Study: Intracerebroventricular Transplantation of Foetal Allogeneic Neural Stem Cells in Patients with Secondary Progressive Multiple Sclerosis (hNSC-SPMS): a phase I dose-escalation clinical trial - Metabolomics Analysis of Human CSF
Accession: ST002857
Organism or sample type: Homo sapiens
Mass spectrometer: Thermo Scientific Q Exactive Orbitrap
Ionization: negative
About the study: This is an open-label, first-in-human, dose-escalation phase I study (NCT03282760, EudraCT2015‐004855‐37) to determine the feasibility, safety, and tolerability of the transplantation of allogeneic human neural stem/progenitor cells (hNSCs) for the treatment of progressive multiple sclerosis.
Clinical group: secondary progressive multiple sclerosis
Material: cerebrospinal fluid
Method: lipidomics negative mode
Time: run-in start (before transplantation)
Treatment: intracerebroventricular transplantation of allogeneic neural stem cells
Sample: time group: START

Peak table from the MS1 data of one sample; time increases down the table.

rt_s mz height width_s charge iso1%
29 194.0929 4.5e4 50 - -
29 153.0659 4.4e4 68 - -
29 192.0772 2.8e4 44 - -
29 173.0712 2.5e4 55 - -
29 187.0870 2.2e4 57 - -
29 168.0770 2.1e4 43 - -
29 134.0348 1.8e4 42 - -
29 276.1356 1.4e4 8 - -
29 305.1622 1.3e4 37 - -
30 167.0817 6.8e4 45 - -
30 203.9469 1.1e4 9 - -
30 223.3756 2.3e4 3 - -
30 165.2615 2.3e4 3 - -
30 279.1465 1.2e4 31 - -
30 265.1310 1.2e4 3 - -
30 297.2437 1.1e4 3 - -
31 213.1240 2.5e4 60 - -
31 219.1248 2.4e4 47 - -
31 316.9789 2.0e4 17 - -
31 279.1717 1.2e4 4 - -
31 138.0186 1.2e4 5 - -
31 198.0773 9.2e3 5 - -
31 150.9878 8.1e4 8 - -
31 242.0378 2.9e4 8 - -
31 168.0364 1.6e4 7 - -
31 326.9262 1.3e4 3 - -
31 233.1405 1.3e4 34 - -
32 130.0399 3.7e4 61 - -
32 146.0713 3.1e4 51 - -
32 152.9671 2.7e4 7 - -
32 310.9312 1.5e4 4 - -
32 217.0980 1.2e4 35 - -
32 247.0439 1.2e4 5 - -
32 169.0974 5.8e4 43 - -
32 209.0667 4.2e4 11 - -
32 247.0313 2.4e4 7 - -
32 160.0871 1.4e4 42 - -
32 265.1672 1.2e4 35 - -
32 194.1181 1.2e4 4 - -
32 225.0617 9.2e4 10 - -
32 305.0314 5.2e4 8 - -
32 143.1067 3.5e4 18 - -
32 285.0263 3.1e4 21 - -
32 302.1623 1.4e4 25 - -
33 299.0065 8.2e4 25 - -
33 243.0357 2.5e4 9 - -
33 303.1828 9.6e3 6 - -
34 293.1763 1.2e4 7 - -
34 323.0213 9.8e3 3 - -
34 218.1044 1.0e4 9 - -
34 230.1298 9.1e3 7 - -
35 181.0351 4.2e4 15 - -
35 307.1778 8.1e3 6 - -
35 143.9904 1.7e4 22 - -
35 304.1670 1.1e4 5 - -
35 214.1085 9.8e3 16 - -
35 211.1336 8.6e3 8 - -
35 223.3754 1.6e4 3 - -
35 160.0970 1.1e4 36 - -
35 327.1929 9.6e3 5 - -
35 285.1359 9.3e3 13 - -
35 230.0934 8.9e3 6 - -
36 175.0617 1.7e4 40 - -
36 281.1510 1.4e4 36 - -
36 203.0820 1.1e4 3 - -
36 226.1558 1.0e4 4 - -
36 433.0189 7.5e3 3 - -
37 293.1624 1.2e4 3 - -
37 291.1467 1.2e4 32 - -
37 184.1165 1.0e4 7 - -
37 257.1406 9.5e3 3 - -
37 400.9987 1.1e4 7 - -
37 374.0454 9.0e3 21 - -
38 151.0696 1.2e4 32 - -
38 470.9962 1.0e4 5 - -
38 466.1116 9.2e3 3 - -
38 191.1283 1.0e4 12 - -
38 319.1778 9.8e3 3 - -
39 192.1024 1.1e4 16 - -
39 165.0854 1.1e4 36 - -
39 595.1213 9.7e3 13 - -
39 244.1555 8.8e3 4 - -
39 221.0666 8.5e3 3 - -
39 210.1326 7.3e3 5 - -
40 189.1239 1.0e4 16 - -
40 315.1927 8.6e3 3 - -
40 182.1009 8.3e3 3 - -
40 212.0932 7.5e3 7 - -
40 163.0505 1.0e4 4 - -
40 208.0975 7.4e3 4 - -
41 168.1134 2.0e4 38 - -
41 194.1293 8.8e3 7 - -
41 299.1514 7.7e3 7 - -
41 337.2363 7.2e3 2 - -
41 256.1303 7.2e3 2 - -
41 146.0813 1.0e4 29 - -
41 303.1467 9.7e3 4 - -
41 154.1057 9.4e3 2 - -
41 161.8932 3.5e4 40 - -
41 226.0287 1.4e4 23 - -
41 187.0619 1.0e4 7 - -
41 158.0352 9.8e3 4 - -
41 183.0665 8.0e3 3 - -
42 276.1356 1.4e4 27 - -
42 194.1180 1.1e4 9 - -
42 198.0773 9.8e3 21 - -
42 226.1085 7.9e3 3 - -
42 151.0603 1.0e4 12 - -
42 282.1826 9.0e3 12 - -
42 150.0743 8.6e3 5 - -
43 304.1670 8.3e3 8 - -
43 316.1779 8.2e3 4 - -
43 210.0881 8.1e3 4 - -
43 303.1829 8.1e3 5 - -
43 146.0349 7.1e3 3 - -
43 169.0861 9.6e3 6 - -
43 135.0440 8.5e3 7 - -
43 204.1236 7.0e3 5 - -
44 157.0511 2.4e4 44 - -
44 308.1983 8.2e3 4 - -
44 234.1247 5.0e4 81 - -
44 230.1044 1.4e4 37 - -
44 320.1982 1.0e4 5 - -
44 265.1309 1.0e4 28 - -
44 324.1932 9.8e3 22 - -
44 262.1199 9.8e3 24 - -
44 231.1137 9.6e3 23 - -
44 218.1044 9.6e3 18 - -
44 187.1081 9.6e3 27 - -
44 226.1811 9.1e3 8 - -
44 447.0825 8.6e3 4 - -
44 189.0664 8.5e3 5 - -
44 218.9989 8.4e3 5 - -
44 164.0901 7.8e3 3 - -
44 172.0872 7.7e3 7 - -
44 172.0509 7.5e3 5 - -
44 189.0775 2.6e4 53 - -
44 209.1041 1.0e4 18 - -
44 215.1399 1.0e4 3 - -
45 156.8939 4.8e4 43 - -
45 293.1623 1.4e4 24 - -
45 282.1462 1.1e4 33 - -
45 187.0977 9.9e3 23 - -
45 258.1249 9.6e3 23 - -
45 201.1240 9.0e3 14 - -
45 190.0616 8.8e3 16 - -
45 323.1728 7.0e3 3 - -
45 571.1117 1.2e4 3 - -
45 219.0885 1.1e4 30 - -
45 238.8917 8.3e3 5 - -
45 156.0769 7.2e3 3 - -
46 165.0773 1.1e4 23 - -
46 318.9953 9.7e3 5 - -
46 372.0660 8.4e3 4 - -
46 164.8946 3.5e4 43 - -
46 145.0510 1.8e4 42 - -
46 142.0499 9.8e3 17 - -
46 142.0400 9.5e3 13 - -
47 128.0341 9.4e3 7 - -
47 191.1013 9.3e3 14 - -
47 288.1820 9.2e3 15 - -
47 226.1559 9.1e3 19 - -
47 200.0929 9.0e3 15 - -
47 207.0771 8.3e3 5 - -
47 303.1467 7.7e3 5 - -
47 208.9499 7.0e3 4 - -
47 162.8925 7.4e4 52 - -
47 198.0589 8.9e4 16 1 20
47 162.0664 3.5e4 53 - -
47 286.2028 9.0e3 4 - -
47 133.0759 8.6e3 4 - -
48 150.0663 1.1e5 56 - -
48 293.1761 9.2e3 5 - -
48 271.1201 7.8e3 5 - -
48 137.0709 1.1e5 46 - -
48 160.8918 5.6e4 49 - -
48 159.8929 5.3e4 46 - -
48 264.9521 1.8e4 38 - -
48 160.0507 1.5e4 48 - -
48 184.1084 1.4e4 39 - -
48 272.1409 1.1e4 26 - -
48 282.1827 9.3e3 5 - -
48 522.0837 8.4e3 5 - -
48 314.1626 7.9e3 4 - -
49 132.0556 3.4e4 52 - -
49 227.0936 1.3e4 31 - -
49 134.0600 8.9e3 14 - -
49 194.0817 8.6e3 11 - -
49 277.1308 8.4e3 6 - -
49 313.1774 7.3e3 4 - -
49 136.0392 7.2e3 6 - -
49 146.0237 7.0e3 3 - -
49 237.0439 8.6e3 6 - -
49 164.0821 1.1e5 47 - -
49 178.0615 1.7e4 42 - -
49 187.0619 9.8e3 11 - -
49 213.0778 9.6e3 11 - -
49 199.0978 9.2e3 8 - -
49 129.0545 8.2e3 4 - -
49 190.9854 7.5e3 3 - -
